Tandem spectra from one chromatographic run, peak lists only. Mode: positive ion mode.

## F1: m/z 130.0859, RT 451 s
84.0798 = 26, 130.0861 = 100

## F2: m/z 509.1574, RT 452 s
229.0875 = 3, 251.0680 = 56, 252.0707 = 6, 269.0810 = 9, 280.1304 = 3, 281.0792 = 100, 282.0825 = 15, 299.0870 = 16, 300.0897 = 4, 322.1015 = 5, 392.1221 = 2, 395.1096 = 3, 446.1335 = 2

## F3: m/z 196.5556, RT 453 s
114.9403 = 7, 126.0461 = 7, 134.0199 = 39, 138.0310 = 6, 141.0224 = 8, 143.0248 = 16, 152.0310 = 54, 152.0617 = 10, 152.8996 = 8, 161.0370 = 67, 170.0415 = 100, 171.0407 = 7, 179.0425 = 13, 179.1070 = 8, 181.1128 = 10, 182.0508 = 57, 183.0790 = 7, 184.0512 = 7, 185.0490 = 16, 189.0621 = 11, 193.0422 = 7, 194.0564 = 9

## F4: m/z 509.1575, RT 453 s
195.0946 = 3, 214.9220 = 2, 251.0682 = 50, 252.0717 = 9, 265.0782 = 2, 267.1252 = 3, 269.0795 = 10, 281.0789 = 100, 282.0840 = 14, 283.0864 = 4, 299.0909 = 13, 393.1179 = 3

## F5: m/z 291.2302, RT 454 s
84.9598 = 15, 129.0726 = 8, 167.0885 = 10, 192.0647 = 15, 197.0891 = 10, 220.9373 = 8, 229.0768 = 12, 243.0648 = 8, 246.1434 = 12, 248.0576 = 10, 251.0683 = 100, 252.0804 = 9, 257.0767 = 8, 261.1772 = 12, 263.0710 = 10, 266.0681 = 18, 269.0811 = 9, 270.0901 = 11, 272.1459 = 8, 275.0709 = 9, 289.1413 = 10, 291.2295 = 43

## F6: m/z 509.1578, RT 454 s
121.0700 = 2, 135.0009 = 3, 141.0198 = 3, 223.0964 = 3, 251.0685 = 40, 252.0738 = 10, 259.1014 = 3, 265.0824 = 5, 268.0728 = 2, 269.0867 = 4, 279.2237 = 2, 280.0364 = 3, 281.0785 = 100, 282.0833 = 13, 299.0915 = 21, 300.0912 = 3, 322.0992 = 3, 346.1345 = 2, 362.0717 = 2

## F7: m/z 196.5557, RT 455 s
106.0281 = 21, 125.9668 = 10, 132.0338 = 9, 134.0209 = 32, 135.0444 = 9, 140.0117 = 11, 141.0715 = 12, 143.0244 = 58, 145.0612 = 9, 151.0057 = 10, 152.0334 = 43, 155.0797 = 10, 161.0370 = 75, 164.1235 = 12, 170.0423 = 100, 173.0443 = 12, 176.0428 = 10, 179.0478 = 39, 182.0516 = 29, 184.0517 = 17, 193.0567 = 20, 194.1161 = 10

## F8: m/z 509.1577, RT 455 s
251.0681 = 38, 252.0727 = 4, 265.0905 = 4, 269.0783 = 3, 281.0787 = 100, 282.0835 = 15, 299.0878 = 12, 386.1131 = 2, 401.1241 = 4

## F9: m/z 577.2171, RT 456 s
203.1785 = 4, 208.1054 = 4, 243.1767 = 5, 252.1145 = 6, 282.9518 = 4, 299.0228 = 4, 321.1447 = 7, 321.2399 = 5, 327.0532 = 4, 345.2433 = 7, 346.2440 = 16, 346.9368 = 4, 347.2458 = 4, 349.0826 = 4, 349.1405 = 100, 350.1458 = 45, 351.1476 = 5, 364.0228 = 5, 372.9378 = 4, 453.0684 = 6, 464.7074 = 5, 574.5812 = 4

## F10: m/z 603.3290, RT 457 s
81.0305 = 12, 107.0380 = 2, 125.0546 = 11, 153.0190 = 3, 196.9963 = 2, 240.9638 = 2, 243.1725 = 22, 244.1788 = 3, 261.1871 = 2, 281.0784 = 4, 345.2429 = 42, 345.3929 = 2, 346.2462 = 14, 347.0374 = 3, 349.1426 = 100, 350.1488 = 7, 395.1115 = 3, 451.2755 = 3

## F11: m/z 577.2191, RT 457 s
109.1020 = 4, 137.0299 = 6, 186.9310 = 4, 217.0827 = 4, 243.1697 = 7, 251.0652 = 5, 252.0683 = 7, 252.1186 = 4, 265.9946 = 4, 320.2223 = 5, 321.1467 = 10, 344.9194 = 4, 345.2402 = 5, 346.2386 = 15, 349.1430 = 100, 350.1499 = 14, 351.1406 = 5, 367.1683 = 6, 421.0545 = 5, 448.1157 = 6, 460.1725 = 4, 558.7069 = 5

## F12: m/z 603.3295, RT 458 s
81.0307 = 13, 125.0541 = 4, 143.0668 = 3, 147.1181 = 4, 163.1516 = 5, 170.0627 = 4, 231.0591 = 4, 243.1738 = 17, 244.1782 = 4, 267.0305 = 4, 280.1286 = 5, 281.0760 = 11, 283.0644 = 4, 291.0868 = 4, 330.1154 = 4, 345.2389 = 61, 346.2465 = 12, 349.1435 = 100, 386.1083 = 9, 466.0656 = 4, 471.2166 = 5, 485.3337 = 4

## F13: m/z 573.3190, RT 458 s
81.0296 = 28, 95.0841 = 10, 99.9860 = 10, 113.0617 = 11, 123.0418 = 9, 125.0577 = 17, 126.0615 = 11, 145.0970 = 10, 183.1049 = 17, 243.1701 = 44, 244.1772 = 10, 249.1613 = 9, 279.0822 = 12, 295.1591 = 11, 319.2166 = 12, 345.2382 = 67, 346.2444 = 22, 349.1431 = 100, 353.0592 = 10, 361.0573 = 11, 379.0590 = 20, 540.1785 = 13

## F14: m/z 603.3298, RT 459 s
81.0302 = 11, 107.0862 = 5, 125.0557 = 15, 151.0766 = 4, 177.0427 = 3, 203.1837 = 3, 243.1749 = 28, 263.0686 = 3, 266.0626 = 7, 279.1134 = 4, 281.0807 = 12, 298.0657 = 5, 345.2426 = 64, 346.2473 = 8, 347.2525 = 4, 349.0892 = 5, 349.1408 = 100, 350.1446 = 11, 375.0721 = 3, 391.0878 = 5, 458.9604 = 3, 601.1482 = 3

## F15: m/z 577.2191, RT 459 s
163.1333 = 3, 207.0318 = 3, 215.0301 = 4, 237.0477 = 3, 251.0795 = 7, 260.9191 = 4, 274.9428 = 4, 280.1647 = 4, 286.0882 = 3, 287.0500 = 3, 301.1487 = 6, 321.1457 = 9, 345.2387 = 11, 346.2409 = 3, 347.2603 = 3, 349.1422 = 100, 350.1444 = 23, 351.1515 = 4, 373.8569 = 4, 441.0378 = 3, 477.3434 = 3, 575.3934 = 3

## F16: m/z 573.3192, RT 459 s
81.0300 = 25, 113.0583 = 7, 125.0578 = 15, 195.0096 = 8, 209.1051 = 8, 243.1703 = 31, 244.1787 = 10, 249.1132 = 11, 251.1310 = 9, 259.0927 = 9, 267.0125 = 6, 268.8953 = 9, 287.0268 = 8, 313.0348 = 7, 327.1608 = 7, 345.2423 = 59, 346.2471 = 33, 347.0394 = 9, 349.1419 = 100, 350.1522 = 9, 438.1792 = 7, 465.1854 = 7

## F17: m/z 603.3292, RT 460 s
81.0306 = 13, 81.0672 = 4, 125.0577 = 12, 243.1713 = 28, 255.1157 = 6, 277.1411 = 3, 281.0742 = 13, 281.1364 = 4, 282.0838 = 3, 296.0587 = 4, 303.0164 = 4, 311.1351 = 3, 345.2428 = 56, 346.2451 = 11, 349.1428 = 100, 350.1428 = 13, 376.1320 = 3, 386.1043 = 4, 421.1030 = 4, 566.5852 = 4, 579.1180 = 6, 600.3464 = 4

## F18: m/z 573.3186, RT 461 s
81.0316 = 18, 81.0659 = 8, 112.0353 = 8, 125.0395 = 8, 137.0943 = 8, 243.1709 = 32, 251.0688 = 19, 258.0881 = 11, 285.0407 = 13, 292.9692 = 11, 327.1628 = 9, 338.9333 = 8, 345.2437 = 56, 346.2433 = 29, 349.0661 = 8, 349.1446 = 100, 350.1521 = 11, 352.4321 = 8, 361.0573 = 21, 361.0956 = 9, 395.1115 = 8, 401.1106 = 10

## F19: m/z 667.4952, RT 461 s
81.0301 = 23, 123.0378 = 19, 196.0760 = 16, 204.1832 = 16, 217.0482 = 16, 243.1770 = 46, 256.9317 = 15, 302.1843 = 17, 311.0135 = 17, 345.2434 = 100, 349.0458 = 20, 349.1414 = 89, 395.1948 = 14, 409.0407 = 14, 410.1094 = 17, 418.1511 = 17, 424.7640 = 21, 430.8643 = 15, 435.1410 = 36, 437.2131 = 16, 441.1729 = 21, 450.6598 = 14

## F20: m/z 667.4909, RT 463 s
80.9492 = 12, 81.0319 = 26, 125.0562 = 14, 147.1261 = 20, 230.9781 = 14, 241.0854 = 13, 243.1757 = 44, 262.8820 = 13, 306.1057 = 18, 324.0743 = 12, 345.2410 = 100, 346.2474 = 17, 349.1546 = 47, 361.0575 = 23, 390.7713 = 15, 411.0870 = 17, 472.8985 = 13, 492.9072 = 12, 505.0376 = 16, 553.1854 = 12, 623.2727 = 19, 627.3510 = 12

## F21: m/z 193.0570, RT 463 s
89.9637 = 55, 116.0627 = 51, 135.0444 = 87, 143.0316 = 51, 155.0358 = 68, 161.0386 = 100, 170.0379 = 49, 171.0059 = 30, 178.0529 = 55, 179.0051 = 41, 179.0457 = 87, 181.8683 = 25, 181.9151 = 18, 181.9359 = 24

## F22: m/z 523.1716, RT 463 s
111.0789 = 9, 177.0378 = 9, 185.0618 = 9, 198.9808 = 9, 259.1016 = 10, 263.1590 = 11, 265.0837 = 100, 265.1384 = 11, 266.0903 = 18, 267.0979 = 32, 281.0759 = 70, 282.0893 = 17, 290.0422 = 9, 293.1799 = 12, 344.0892 = 11, 377.2160 = 10, 402.0497 = 13, 403.0697 = 11, 410.1309 = 13, 411.1209 = 17, 412.1482 = 14, 483.1611 = 13

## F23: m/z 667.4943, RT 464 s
80.9467 = 14, 81.0344 = 22, 173.0120 = 14, 203.0446 = 14, 243.1055 = 11, 243.1697 = 24, 259.0968 = 18, 269.2358 = 16, 281.0700 = 26, 320.9802 = 12, 325.9548 = 12, 338.1006 = 12, 345.2412 = 64, 346.2446 = 22, 349.1477 = 100, 360.9119 = 13, 407.0417 = 12, 425.2523 = 14, 429.0999 = 12, 457.1199 = 11, 467.2580 = 15, 578.7291 = 15

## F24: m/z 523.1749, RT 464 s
95.0102 = 14, 168.0580 = 16, 197.0429 = 15, 204.1864 = 15, 229.0821 = 22, 239.0377 = 14, 263.1985 = 14, 265.0839 = 100, 266.0824 = 46, 267.0729 = 26, 267.0959 = 17, 269.0771 = 17, 281.0793 = 56, 283.2326 = 17, 288.0710 = 14, 339.0374 = 17, 351.1826 = 17, 365.1406 = 14, 411.1369 = 43, 441.0760 = 16, 455.1002 = 16, 474.9020 = 17

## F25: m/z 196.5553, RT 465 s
115.9549 = 7, 125.0237 = 9, 128.0233 = 9, 129.0685 = 14, 134.0189 = 10, 143.0250 = 34, 145.0218 = 8, 147.9818 = 8, 152.0295 = 43, 153.0695 = 8, 154.0467 = 7, 157.0662 = 8, 161.0362 = 100, 164.0388 = 8, 168.9945 = 10, 170.0402 = 74, 173.0461 = 13, 176.0637 = 12, 179.0467 = 7, 184.0495 = 9, 191.0522 = 9, 193.0584 = 37

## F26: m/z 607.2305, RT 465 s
81.0312 = 3, 121.0962 = 2, 243.1748 = 4, 244.1706 = 2, 279.1161 = 2, 281.0786 = 10, 345.2425 = 6, 346.2420 = 13, 349.1412 = 100, 350.1476 = 18, 386.1099 = 2, 436.0120 = 2

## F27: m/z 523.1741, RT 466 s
189.0580 = 9, 220.0079 = 10, 223.0676 = 9, 240.9614 = 9, 253.0070 = 10, 259.0934 = 14, 264.0992 = 11, 265.0823 = 100, 266.0899 = 24, 267.1013 = 26, 281.0826 = 44, 282.0820 = 14, 299.0907 = 28, 315.1033 = 26, 337.2017 = 8, 374.1415 = 10, 387.1199 = 8, 405.1197 = 11, 416.1210 = 17, 479.0324 = 8, 497.0352 = 8, 521.2737 = 8

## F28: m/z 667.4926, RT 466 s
81.0301 = 41, 163.1493 = 16, 182.0864 = 9, 239.0661 = 16, 243.1695 = 26, 251.0292 = 10, 251.0675 = 9, 332.1126 = 10, 339.0134 = 9, 339.1393 = 11, 345.1787 = 11, 345.2400 = 100, 346.2461 = 23, 349.1406 = 93, 410.1269 = 13, 411.1232 = 12, 412.1089 = 11, 421.0818 = 12, 435.1328 = 11, 437.0526 = 10, 448.0779 = 11, 450.9792 = 11

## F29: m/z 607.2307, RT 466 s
81.0307 = 4, 125.0582 = 4, 281.0779 = 7, 282.0837 = 2, 345.2390 = 7, 346.2460 = 11, 349.1406 = 100, 350.1442 = 25, 351.1558 = 3, 367.1487 = 4, 386.1164 = 3, 551.2747 = 2

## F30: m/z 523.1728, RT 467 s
136.0609 = 8, 139.0061 = 8, 193.1168 = 8, 197.1005 = 8, 229.0908 = 9, 236.1388 = 7, 265.0842 = 100, 267.0987 = 37, 280.0928 = 8, 281.0809 = 62, 290.0838 = 7, 294.2469 = 7, 305.0002 = 10, 306.1005 = 9, 326.2135 = 7, 376.1318 = 8, 380.0617 = 8, 402.0417 = 10, 452.9669 = 8, 471.5225 = 9, 499.2057 = 8, 520.3281 = 7

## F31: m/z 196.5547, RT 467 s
92.9999 = 6, 115.0354 = 7, 124.0366 = 7, 126.0454 = 9, 127.0520 = 6, 129.0671 = 7, 134.0208 = 27, 135.0436 = 7, 143.0252 = 22, 152.0301 = 26, 155.0669 = 10, 161.0357 = 100, 162.1069 = 6, 165.0707 = 6, 170.0404 = 61, 176.0361 = 7, 179.0462 = 15, 182.0621 = 9, 183.0562 = 7, 185.0471 = 9, 191.0530 = 9, 193.0584 = 46

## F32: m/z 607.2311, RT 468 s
81.0303 = 4, 125.0564 = 5, 209.0273 = 2, 229.0843 = 2, 243.1735 = 7, 259.0919 = 3, 281.0804 = 5, 338.1080 = 2, 345.2399 = 11, 346.2466 = 4, 349.0517 = 3, 349.1413 = 100, 350.1456 = 17, 351.0246 = 2, 351.1573 = 7, 367.9882 = 3, 369.1107 = 2, 573.4127 = 2

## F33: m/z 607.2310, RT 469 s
81.0318 = 3, 248.0349 = 2, 259.0984 = 2, 281.0812 = 3, 282.0841 = 5, 345.2448 = 11, 346.2452 = 8, 349.1421 = 100, 350.1463 = 20, 386.1080 = 3

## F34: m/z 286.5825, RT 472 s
79.0516 = 12, 88.0716 = 12, 134.0189 = 16, 134.9922 = 25, 173.0608 = 12, 175.0409 = 15, 187.0358 = 13, 214.0662 = 20, 215.0041 = 10, 216.9207 = 15, 229.0860 = 100, 240.0148 = 19, 248.0575 = 16, 251.0248 = 18, 251.1957 = 17, 252.9332 = 5, 255.0620 = 8, 266.0653 = 18, 267.0773 = 11, 275.0737 = 75, 283.0872 = 18, 283.9879 = 15

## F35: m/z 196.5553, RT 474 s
109.0996 = 11, 115.0294 = 8, 127.0432 = 10, 134.0252 = 17, 136.0471 = 10, 136.0791 = 11, 143.0313 = 22, 152.0314 = 42, 159.0209 = 10, 161.0383 = 100, 162.0414 = 9, 164.0427 = 14, 164.1934 = 8, 170.0402 = 70, 172.0366 = 12, 173.0480 = 21, 179.0459 = 15, 182.0512 = 29, 182.9595 = 8, 184.0510 = 16, 191.0548 = 10, 193.0575 = 34

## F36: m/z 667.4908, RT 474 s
125.0586 = 18, 157.9516 = 7, 159.0357 = 8, 164.1467 = 10, 206.9654 = 8, 236.9440 = 9, 243.1787 = 13, 261.9662 = 11, 278.0992 = 7, 328.0485 = 9, 338.1196 = 7, 339.1452 = 11, 345.2376 = 65, 346.2499 = 9, 348.7664 = 8, 349.1412 = 100, 410.1232 = 7, 430.1094 = 8, 469.2036 = 9, 526.9865 = 10, 580.3162 = 7, 628.1980 = 8

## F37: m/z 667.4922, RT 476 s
81.0293 = 12, 109.1032 = 16, 139.0086 = 24, 174.9174 = 13, 203.1887 = 17, 208.9736 = 11, 229.0803 = 13, 243.1747 = 50, 249.9888 = 13, 339.1431 = 11, 340.2907 = 14, 345.2387 = 100, 346.2453 = 20, 349.1419 = 98, 350.1457 = 19, 381.1153 = 15, 387.0704 = 21, 392.1000 = 11, 411.0931 = 11, 417.1165 = 20, 429.1246 = 14, 619.0403 = 14

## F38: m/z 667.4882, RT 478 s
81.0721 = 13, 120.9942 = 12, 125.0592 = 22, 239.0382 = 19, 243.1735 = 55, 244.1758 = 12, 265.0623 = 12, 270.9694 = 12, 296.0835 = 12, 306.2142 = 12, 343.2175 = 15, 345.2393 = 100, 346.2454 = 42, 349.1430 = 89, 350.1429 = 15, 366.0496 = 12, 379.2080 = 12, 405.2910 = 13, 429.1301 = 17, 437.1964 = 33, 489.0673 = 17, 549.7024 = 14

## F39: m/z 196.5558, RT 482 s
112.0832 = 8, 115.9549 = 9, 127.0528 = 11, 134.0168 = 14, 139.1129 = 10, 140.0318 = 18, 141.0711 = 7, 142.0024 = 7, 143.0266 = 56, 150.0353 = 11, 152.0305 = 75, 155.0467 = 10, 155.0841 = 9, 157.0136 = 9, 161.0371 = 100, 162.9921 = 9, 169.0664 = 16, 170.0409 = 61, 173.0439 = 29, 179.0468 = 10, 181.0421 = 9, 193.0580 = 60

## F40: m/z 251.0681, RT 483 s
85.1016 = 10, 97.9909 = 8, 137.0567 = 10, 139.0341 = 9, 150.9724 = 6, 185.1303 = 6, 193.0402 = 7, 195.0708 = 4, 218.1237 = 10, 249.1801 = 7, 251.0705 = 100

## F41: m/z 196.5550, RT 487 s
113.9374 = 11, 123.0802 = 14, 139.0231 = 11, 143.0482 = 11, 150.0201 = 14, 152.0328 = 37, 159.0207 = 11, 161.0365 = 100, 161.1893 = 24, 162.0351 = 10, 164.0394 = 17, 167.0651 = 9, 168.0564 = 11, 169.0640 = 11, 170.0381 = 23, 173.0418 = 13, 179.0466 = 10, 180.0441 = 11, 182.0552 = 10, 184.0465 = 27, 192.0383 = 13, 193.0584 = 23

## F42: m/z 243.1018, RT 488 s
115.0541 = 7, 122.0323 = 5, 128.0620 = 5, 131.0500 = 34, 145.0596 = 6, 155.0876 = 5, 157.0626 = 11, 159.0415 = 18, 167.0837 = 6, 173.0573 = 17, 181.0687 = 7, 185.0639 = 8, 187.0387 = 6, 188.0446 = 11, 189.0544 = 75, 201.0637 = 7, 202.0553 = 8, 203.0614 = 7, 213.0557 = 9, 219.0744 = 9, 229.0787 = 4, 243.1036 = 100

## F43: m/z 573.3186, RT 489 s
81.0309 = 10, 90.9773 = 9, 125.0562 = 16, 171.0363 = 9, 205.0456 = 9, 229.0886 = 11, 235.1647 = 8, 243.1669 = 19, 251.0718 = 22, 251.1664 = 10, 252.0831 = 10, 254.1248 = 10, 337.0847 = 10, 345.2440 = 55, 346.2397 = 28, 349.0557 = 13, 349.1409 = 100, 350.1511 = 15, 379.0704 = 17, 448.0730 = 9, 482.9029 = 13, 536.0996 = 9

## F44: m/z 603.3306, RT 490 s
81.0342 = 6, 125.0565 = 13, 133.1025 = 4, 154.0272 = 4, 183.0265 = 4, 183.1066 = 5, 184.8835 = 4, 203.0224 = 5, 210.0413 = 4, 238.1118 = 4, 243.1728 = 16, 244.1758 = 6, 281.0817 = 11, 335.0139 = 4, 345.2427 = 61, 346.2390 = 12, 349.1417 = 100, 362.0604 = 7, 366.0410 = 4, 379.0702 = 7, 387.1077 = 6, 541.2860 = 4

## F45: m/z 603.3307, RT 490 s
81.0305 = 4, 97.0635 = 3, 106.0711 = 3, 107.0838 = 3, 125.0564 = 9, 243.0661 = 3, 243.1680 = 14, 263.0910 = 3, 265.1045 = 3, 279.1250 = 3, 281.0781 = 14, 283.0855 = 3, 283.1295 = 3, 299.0492 = 3, 345.2413 = 45, 346.2463 = 15, 349.0848 = 3, 349.1423 = 100, 350.1447 = 11, 351.0038 = 3, 443.2078 = 3, 601.3002 = 3

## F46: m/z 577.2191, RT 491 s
81.0289 = 4, 95.0836 = 4, 107.0848 = 3, 150.0908 = 3, 161.0733 = 4, 183.1008 = 7, 203.8461 = 3, 291.1044 = 4, 294.9570 = 3, 295.1938 = 3, 305.0507 = 4, 321.1489 = 14, 331.0218 = 4, 335.0438 = 3, 341.0186 = 3, 345.2390 = 10, 346.2461 = 11, 348.2543 = 4, 349.1419 = 100, 350.1431 = 22, 435.2997 = 4, 552.1762 = 4

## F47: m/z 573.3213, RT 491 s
95.0811 = 13, 97.0645 = 15, 123.0792 = 13, 183.0808 = 15, 218.1264 = 12, 243.1708 = 29, 251.1050 = 16, 267.0321 = 13, 285.0374 = 15, 314.2663 = 13, 315.0756 = 20, 345.2407 = 84, 346.2436 = 21, 349.1416 = 100, 351.0771 = 14, 357.0070 = 13, 379.0742 = 31, 414.1281 = 15, 425.5215 = 14, 445.1333 = 12, 454.2593 = 13, 543.0325 = 13

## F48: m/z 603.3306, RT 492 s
81.0310 = 9, 125.0573 = 25, 141.0930 = 4, 157.0109 = 4, 238.0820 = 4, 243.1729 = 14, 244.1732 = 7, 259.1305 = 4, 272.0889 = 5, 277.1025 = 4, 280.1346 = 4, 281.0782 = 16, 322.3318 = 4, 345.2402 = 85, 346.2422 = 27, 349.0891 = 5, 349.1436 = 100, 350.1465 = 14, 379.0713 = 5, 469.1002 = 4, 544.2125 = 4, 579.1029 = 4

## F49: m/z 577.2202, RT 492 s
81.0330 = 7, 99.1070 = 3, 148.1224 = 6, 219.0966 = 4, 229.0847 = 4, 249.0910 = 4, 251.1604 = 3, 281.0990 = 4, 309.0537 = 4, 321.1451 = 6, 345.2423 = 13, 346.2331 = 7, 349.1414 = 100, 350.1436 = 21, 351.1606 = 4, 361.0742 = 5, 366.3870 = 3, 434.0031 = 4, 462.0848 = 5, 464.2142 = 4, 516.8822 = 5, 563.5317 = 4

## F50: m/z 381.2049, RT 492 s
81.0330 = 9, 105.9432 = 10, 135.0045 = 9, 137.0576 = 9, 153.0531 = 9, 176.0679 = 12, 180.0575 = 12, 187.0447 = 14, 215.0419 = 17, 229.0847 = 12, 240.0710 = 11, 245.0824 = 17, 257.1107 = 12, 266.0706 = 13, 266.2357 = 8, 271.1053 = 13, 292.1187 = 10, 313.1440 = 100, 314.1467 = 27, 343.0775 = 11, 371.1012 = 21, 379.1653 = 9

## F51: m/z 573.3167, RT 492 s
81.0322 = 22, 123.0432 = 10, 125.0594 = 11, 141.9592 = 7, 153.0554 = 11, 229.0827 = 8, 230.1017 = 8, 243.1696 = 21, 243.9520 = 9, 251.0676 = 12, 266.0625 = 10, 267.0302 = 8, 304.0099 = 8, 321.0236 = 7, 331.0708 = 8, 345.2390 = 54, 346.2441 = 22, 349.1452 = 100, 353.1078 = 8, 361.0538 = 8, 429.1691 = 8, 521.4918 = 8

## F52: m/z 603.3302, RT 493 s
81.0308 = 10, 125.0574 = 12, 135.1202 = 3, 143.0673 = 7, 147.1172 = 3, 203.1759 = 4, 243.1719 = 18, 279.0636 = 3, 281.0794 = 10, 282.0775 = 3, 341.1678 = 3, 343.0587 = 4, 345.2418 = 54, 346.1946 = 4, 346.2565 = 11, 349.1433 = 100, 350.1461 = 9, 392.9814 = 3, 491.1627 = 3, 498.9514 = 4, 562.0461 = 3, 584.9827 = 3

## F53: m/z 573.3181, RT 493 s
81.0304 = 21, 82.0376 = 11, 84.9621 = 10, 107.0853 = 16, 123.0438 = 11, 125.0594 = 20, 221.1890 = 9, 230.9684 = 11, 243.1682 = 12, 251.0723 = 10, 331.0457 = 14, 345.2377 = 97, 346.2442 = 32, 349.1409 = 100, 350.1355 = 10, 361.0553 = 12, 371.0286 = 9, 380.0657 = 9, 419.0613 = 13, 440.0548 = 9, 460.1798 = 9, 571.2764 = 14

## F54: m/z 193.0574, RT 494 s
85.0624 = 29, 105.0688 = 27, 128.0610 = 39, 134.0199 = 35, 135.0434 = 78, 141.0226 = 37, 151.9277 = 37, 152.0318 = 100, 155.0873 = 48, 161.0377 = 50, 162.0375 = 34, 165.1367 = 28, 167.0700 = 47, 170.0417 = 46, 180.9604 = 13, 181.9694 = 35, 183.0168 = 29, 183.8018 = 32, 184.1277 = 20, 185.0624 = 37, 188.9166 = 23, 191.0557 = 44

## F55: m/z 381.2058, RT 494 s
173.0591 = 12, 183.0772 = 10, 193.0802 = 12, 197.0486 = 10, 203.0308 = 17, 209.0734 = 17, 217.0884 = 14, 229.0868 = 15, 251.0967 = 14, 257.0774 = 39, 269.0497 = 13, 271.0982 = 18, 272.0931 = 11, 277.9221 = 11, 279.1048 = 12, 281.0747 = 15, 295.1481 = 10, 313.1447 = 100, 314.0987 = 12, 314.1516 = 16, 327.1594 = 12, 360.1207 = 12

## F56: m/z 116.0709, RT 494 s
95.9515 = 10, 104.5049 = 4, 116.0697 = 100

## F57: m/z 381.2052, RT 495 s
123.0436 = 7, 137.0949 = 7, 148.0490 = 7, 152.0824 = 7, 171.0450 = 7, 201.0605 = 19, 213.0592 = 9, 215.0321 = 12, 245.0759 = 7, 253.0826 = 12, 257.0743 = 8, 259.0987 = 14, 271.0964 = 28, 292.8780 = 11, 303.0516 = 7, 313.1446 = 100, 314.1056 = 11, 314.1643 = 13, 336.2014 = 7, 339.1645 = 8, 371.1116 = 14, 379.0839 = 12

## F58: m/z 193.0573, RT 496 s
84.9630 = 21, 89.0578 = 20, 124.9547 = 19, 132.9860 = 24, 134.0194 = 54, 135.0398 = 18, 136.0840 = 23, 144.0159 = 26, 151.9899 = 39, 152.0289 = 43, 152.0658 = 19, 152.1981 = 34, 155.0899 = 32, 157.0652 = 29, 160.0470 = 27, 161.0350 = 27, 170.0434 = 100, 179.0452 = 100, 180.0479 = 27, 184.0474 = 23, 186.8069 = 24, 193.0567 = 26

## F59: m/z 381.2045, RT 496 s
97.9922 = 8, 115.0555 = 10, 215.0752 = 7, 227.0712 = 10, 229.0476 = 9, 229.0855 = 10, 230.0850 = 12, 244.1415 = 10, 257.0707 = 15, 267.1350 = 11, 271.0902 = 14, 285.0408 = 11, 313.1441 = 100, 314.1535 = 9, 323.1608 = 8, 325.1465 = 8, 336.2200 = 8, 343.0528 = 12, 361.0799 = 11, 362.0925 = 17, 371.1009 = 19, 379.2018 = 14

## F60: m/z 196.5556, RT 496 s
89.9655 = 12, 106.0278 = 12, 115.0303 = 28, 128.0658 = 16, 134.0242 = 12, 141.0919 = 12, 143.0245 = 58, 147.0388 = 13, 152.0328 = 86, 152.1551 = 17, 155.0875 = 31, 156.0547 = 12, 157.0580 = 12, 161.0348 = 80, 170.0416 = 100, 170.8980 = 17, 172.9127 = 21, 179.0472 = 32, 182.0530 = 14, 186.1064 = 14, 193.0592 = 41, 195.0526 = 19

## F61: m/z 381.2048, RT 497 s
98.9744 = 10, 183.0102 = 12, 189.9667 = 10, 201.0561 = 12, 210.1110 = 14, 215.0360 = 28, 217.0486 = 18, 239.0323 = 12, 257.0821 = 23, 265.1183 = 15, 271.0950 = 17, 275.0793 = 11, 287.8353 = 11, 297.1159 = 9, 307.1382 = 12, 313.1437 = 100, 314.0980 = 11, 314.1526 = 18, 336.9926 = 13, 342.2440 = 11, 371.1036 = 41, 379.0607 = 13

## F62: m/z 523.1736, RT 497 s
95.0827 = 10, 229.0898 = 16, 234.9966 = 13, 244.0400 = 10, 250.1864 = 11, 254.9830 = 13, 259.0973 = 15, 265.0859 = 100, 266.0898 = 37, 267.0952 = 41, 281.0785 = 93, 281.1123 = 10, 284.0319 = 13, 326.2104 = 15, 345.2451 = 11, 354.0481 = 11, 381.2510 = 12, 385.2762 = 12, 416.1160 = 15, 417.0392 = 12, 480.4827 = 12, 485.0333 = 12

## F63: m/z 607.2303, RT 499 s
125.0546 = 2, 281.0777 = 13, 345.2427 = 22, 346.2487 = 4, 347.2472 = 3, 349.1417 = 100, 350.1448 = 32, 351.1507 = 4, 390.1688 = 2

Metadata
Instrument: maXis 4G
Study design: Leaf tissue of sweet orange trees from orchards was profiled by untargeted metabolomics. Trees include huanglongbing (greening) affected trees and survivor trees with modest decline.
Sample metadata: method: maXis 4G LC-MS; run type: blank
Title: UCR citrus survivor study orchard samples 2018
